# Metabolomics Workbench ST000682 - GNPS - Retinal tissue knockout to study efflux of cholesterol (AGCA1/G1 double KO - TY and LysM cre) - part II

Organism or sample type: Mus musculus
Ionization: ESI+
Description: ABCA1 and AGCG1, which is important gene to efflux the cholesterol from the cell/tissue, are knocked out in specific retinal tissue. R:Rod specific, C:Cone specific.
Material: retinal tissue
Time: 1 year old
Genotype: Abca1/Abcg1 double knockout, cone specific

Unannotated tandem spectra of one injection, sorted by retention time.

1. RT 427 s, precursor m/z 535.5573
m/z & I(rel) \\
252.2686 & 875 \\
253.2718 & 873 \\
264.2686 & 9339 \\
265.2715 & 10000 \\
282.2788 & 1090 \\
283.2815 & 1452 \\
505.5176 & 660 \\
517.5170 & 2303 \\

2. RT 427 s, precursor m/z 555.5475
m/z & I(rel) \\
252.2684 & 443 \\
253.2732 & 428 \\
264.2693 & 4558 \\
265.2723 & 5181 \\
266.2775 & 602 \\
282.2803 & 571 \\
283.2836 & 698 \\
517.5187 & 941 \\
535.5292 & 10000 \\
537.5350 & 2451 \\
555.5470 & 565 \\

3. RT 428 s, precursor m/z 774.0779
m/z & I(rel) \\
184.0732 & 561 \\
264.2719 & 775 \\
265.2750 & 1138 \\
307.2994 & 509 \\
517.5315 & 461 \\
534.5273 & 1704 \\
535.5266 & 4155 \\
537.5401 & 1591 \\
555.5504 & 577 \\
574.5184 & 10000 \\
610.5683 & 649 \\
610.5941 & 1030 \\
635.5323 & 1676 \\
635.5601 & 679 \\

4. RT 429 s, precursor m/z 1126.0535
m/z & I(rel) \\
534.5233 & 3579 \\
552.5398 & 1487 \\
657.5180 & 409 \\
755.4959 & 1477 \\
788.6172 & 3171 \\
798.5356 & 10000 \\
798.6301 & 610 \\
1104.0641 & 620 \\

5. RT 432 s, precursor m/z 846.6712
m/z & I(rel) \\
184.0734 & 1259 \\
788.6171 & 10000 \\
791.6273 & 921 \\
846.6712 & 2261 \\

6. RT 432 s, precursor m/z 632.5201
m/z & I(rel) \\
147.1175 & 428 \\
159.0805 & 449 \\
215.1440 & 1014 \\
223.0529 & 3469 \\
241.0646 & 748 \\
243.1758 & 468 \\
271.2076 & 1973 \\
279.1160 & 7090 \\
297.1275 & 1191 \\
305.0364 & 555 \\
335.1781 & 1716 \\
343.0877 & 1074 \\
361.0998 & 626 \\
417.1608 & 415 \\
437.1255 & 402 \\
493.1922 & 840 \\
549.2521 & 573 \\
605.3189 & 10000 \\

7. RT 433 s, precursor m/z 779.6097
m/z & I(rel) \\
387.2911 & 2931 \\
388.2944 & 2796 \\
392.2940 & 1391 \\
393.2978 & 1043 \\
637.5587 & 1757 \\
638.5601 & 10000 \\

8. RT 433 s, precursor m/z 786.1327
m/z & I(rel) \\
184.0737 & 9409 \\
185.0766 & 828 \\
387.2899 & 2468 \\
388.2953 & 2874 \\
392.2948 & 956 \\
393.2992 & 715 \\
637.5596 & 628 \\
638.5612 & 10000 \\
779.5832 & 8721 \\

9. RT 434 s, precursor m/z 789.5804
m/z & I(rel) \\
125.0000 & 718 \\
184.0729 & 10000 \\
184.8569 & 542 \\
184.9618 & 464 \\
185.0750 & 3544 \\
525.3751 & 495 \\
787.1070 & 1993 \\

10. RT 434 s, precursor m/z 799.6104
m/z & I(rel) \\
184.0736 & 6279 \\
185.0769 & 1357 \\
658.5729 & 1348 \\
751.5298 & 497 \\
788.6182 & 3862 \\
789.6240 & 10000 \\

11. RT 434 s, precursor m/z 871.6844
m/z & I(rel) \\
184.0733 & 1422 \\
627.5327 & 564 \\
658.5792 & 1915 \\
751.5256 & 887 \\
788.6195 & 10000 \\
789.6216 & 4685 \\
799.5965 & 3086 \\
810.5994 & 7554 \\
811.6005 & 732 \\

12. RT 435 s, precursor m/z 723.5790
m/z & I(rel) \\
143.0160 & 460 \\
329.2151 & 801 \\
515.4159 & 1682 \\
580.5363 & 2896 \\
581.5406 & 1779 \\
582.5461 & 10000 \\
